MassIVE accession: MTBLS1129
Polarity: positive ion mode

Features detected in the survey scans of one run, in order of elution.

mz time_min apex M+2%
500.598 2.64 3.4e3 -
363.205 2.65 1.3e4 -
725.401 2.65 1.3e4 -
483.936 2.65 1.3e4 -
363.455 2.65 9.4e3 -
494.775 2.65 5.8e3 -
736.390 2.65 3.6e3 -
564.972 2.66 4.9e3 -
762.051 2.66 4.8e3 -
458.254 2.66 3.7e3 -
432.222 2.66 3.6e3 -
371.228 2.67 1.2e4 -
325.206 2.67 7.2e3 -
487.304 2.67 5.4e3 -
362.239 2.67 3.2e3 -
409.183 2.67 3.1e3 -
391.950 2.67 3.0e3 -
519.763 2.67 1.7e4 -
359.496 2.68 4.3e3 -
538.738 2.68 3.7e3 -
467.257 2.68 3.2e3 -
625.291 2.68 5.6e3 -
313.148 2.68 4.0e3 -
687.320 2.69 4.8e3 -
377.144 2.69 3.9e3 -
257.979 2.69 1.0e4 -
387.156 2.69 4.7e3 -
336.193 2.69 4.3e3 -
833.891 2.69 3.5e3 -
814.918 2.70 1.2e4 -
417.449 2.70 1.2e4 -
556.264 2.70 1.0e4 -
417.700 2.70 9.6e3 -
433.192 2.70 8.2e3 -
409.723 2.70 5.0e3 -
537.612 2.70 4.6e3 -
272.186 2.70 4.3e3 -
236.073 2.70 3.5e3 -
215.125 2.70 2.6e4 -
282.903 2.70 4.2e3 -
672.349 2.70 3.5e3 -
617.366 2.70 3.2e3 -
147.091 2.71 1.6e4 -
541.285 2.71 1.3e4 -
575.299 2.71 6.8e3 -
274.968 2.71 4.0e3 -
154.004 2.71 3.8e3 -
330.203 2.71 5.5e3 -
504.584 2.71 4.9e3 -
393.757 2.71 4.2e3 -
437.867 2.72 6.4e3 -
257.975 2.72 1.1e4 -
129.979 2.72 3.3e3 -
272.933 2.73 1.0e4 -
546.290 2.73 5.8e3 -
218.974 2.73 3.0e3 -
457.787 2.73 5.5e3 -
427.227 2.74 3.5e3 -
450.280 2.74 3.4e3 -
394.874 2.74 1.2e4 -
591.807 2.74 5.6e3 -
417.230 2.74 3.4e3 -
556.295 2.75 7.9e3 -
311.133 2.75 3.5e3 -
460.214 2.75 3.1e3 -
447.564 2.75 1.2e4 -
415.252 2.75 9.0e3 -
592.310 2.75 7.0e3 -
670.843 2.75 4.9e3 -
400.583 2.75 4.1e3 -
465.249 2.76 4.0e3 -
300.199 2.76 8.0e3 -
566.832 2.76 3.4e3 -
343.130 2.77 2.2e4 -
599.389 2.77 2.0e4 -
525.865 2.77 8.9e3 -
525.666 2.77 7.0e3 -
343.538 2.77 6.8e3 -
657.083 2.77 6.6e3 -
526.266 2.77 4.6e3 -
274.965 2.77 3.9e3 -
596.647 2.77 3.9e3 -
514.803 2.77 3.5e3 -
360.237 2.77 3.3e3 -
263.138 2.77 3.1e3 -
526.066 2.78 7.0e3 -
656.828 2.78 4.4e3 -
416.199 2.78 8.6e3 -
793.443 2.78 5.9e3 -
507.935 2.78 3.7e3 -
680.360 2.78 3.0e3 -
544.628 2.79 1.3e4 -
257.975 2.79 1.0e4 -
816.438 2.79 3.9e3 -
277.802 2.79 3.7e3 -
663.884 2.79 2.1e4 -
455.574 2.79 7.7e3 -
307.042 2.79 6.1e3 -
682.858 2.79 4.4e3 -
325.050 2.79 4.2e3 -
106.085 2.79 3.4e3 -
420.762 2.80 3.6e3 -
670.890 2.81 4.2e3 -
462.255 2.81 2.3e4 -
595.279 2.81 2.2e4 -
447.599 2.81 6.4e3 -
552.235 2.81 6.1e3 -
250.605 2.81 5.7e3 -
422.733 2.81 4.5e3 -
575.316 2.81 3.4e3 -
298.144 2.82 1.0e4 -
257.979 2.82 9.6e3 -
578.305 2.82 1.2e4 -
433.981 2.82 6.2e3 -
434.231 2.82 5.6e3 -
513.308 2.83 3.4e3 -
256.954 2.83 3.2e3 -
607.282 2.83 5.7e3 -
521.782 2.83 4.7e3 -
304.143 2.83 3.9e3 -
481.261 2.84 2.0e4 -
112.978 2.84 1.2e4 -
549.813 2.84 5.5e3 -
549.563 2.84 4.6e3 -
459.279 2.84 4.4e3 -
471.940 2.84 9.5e3 -
549.807 2.84 5.0e3 -
585.807 2.84 3.4e3 -
257.161 2.85 8.4e3 -
601.983 2.85 3.3e3 -
257.164 2.85 9.7e3 -
376.562 2.85 4.8e3 -
564.337 2.85 3.4e3 -
441.267 2.85 3.3e3 -
257.979 2.86 9.8e3 -
581.293 2.86 3.9e3 -
565.602 2.87 3.7e3 -
581.288 2.87 3.4e3 -
470.250 2.87 9.4e3 -
432.781 2.87 5.7e3 -
479.237 2.87 5.4e3 -
638.311 2.87 4.9e3 -
625.662 2.88 2.1e4 -
785.394 2.88 1.8e4 -
536.579 2.88 1.2e4 -
402.687 2.88 1.1e4 -
478.984 2.88 4.5e3 -
549.231 2.88 3.6e3 -
393.954 2.89 1.7e4 -
474.909 2.89 1.1e4 -
402.937 2.89 9.7e3 -
360.187 2.89 8.1e3 -
539.774 2.89 7.1e3 -
804.367 2.89 4.6e3 -
531.790 2.89 4.0e3 -
452.278 2.89 6.4e3 -
562.624 2.90 1.3e4 -
416.249 2.90 4.2e3 -
525.286 2.91 1.5e4 -
445.005 2.91 6.0e3 -
445.257 2.91 5.8e3 -
553.328 2.91 3.9e3 -
423.258 2.92 1.3e4 -
442.230 2.92 3.0e3 -
257.975 2.92 9.7e3 -
572.814 2.93 7.2e3 -
591.786 2.93 3.2e3 -
471.009 2.93 8.8e3 -
471.259 2.93 7.7e3 -
583.797 2.93 4.8e3 -
627.674 2.93 4.3e3 -
394.860 2.93 4.0e3 -
129.979 2.93 3.5e3 -
389.198 2.94 5.1e3 -
583.292 2.94 3.9e3 -
515.954 2.94 5.9e3 -
528.790 2.95 7.1e3 -
241.995 2.95 3.4e3 -
236.070 2.95 3.0e3 -
610.845 2.95 1.5e4 -
514.803 2.95 1.2e4 -
412.880 2.95 9.6e3 -
618.824 2.95 6.7e3 -
441.268 2.95 6.5e3 -
413.212 2.95 6.0e3 -
621.836 2.95 5.9e3 -
661.319 2.95 3.7e3 -
416.919 2.95 3.4e3 -
629.823 2.95 3.2e3 -
448.210 2.96 1.1e4 -
614.349 2.96 7.0e3 -
571.327 2.96 5.4e3 -
433.967 2.96 4.2e3 -
434.217 2.96 4.2e3 -
671.810 2.96 3.8e3 -
257.979 2.96 1.0e4 -
441.759 2.97 6.1e3 -
215.092 2.97 4.6e3 -
564.358 2.97 2.3e4 -
569.313 2.97 1.1e4 -
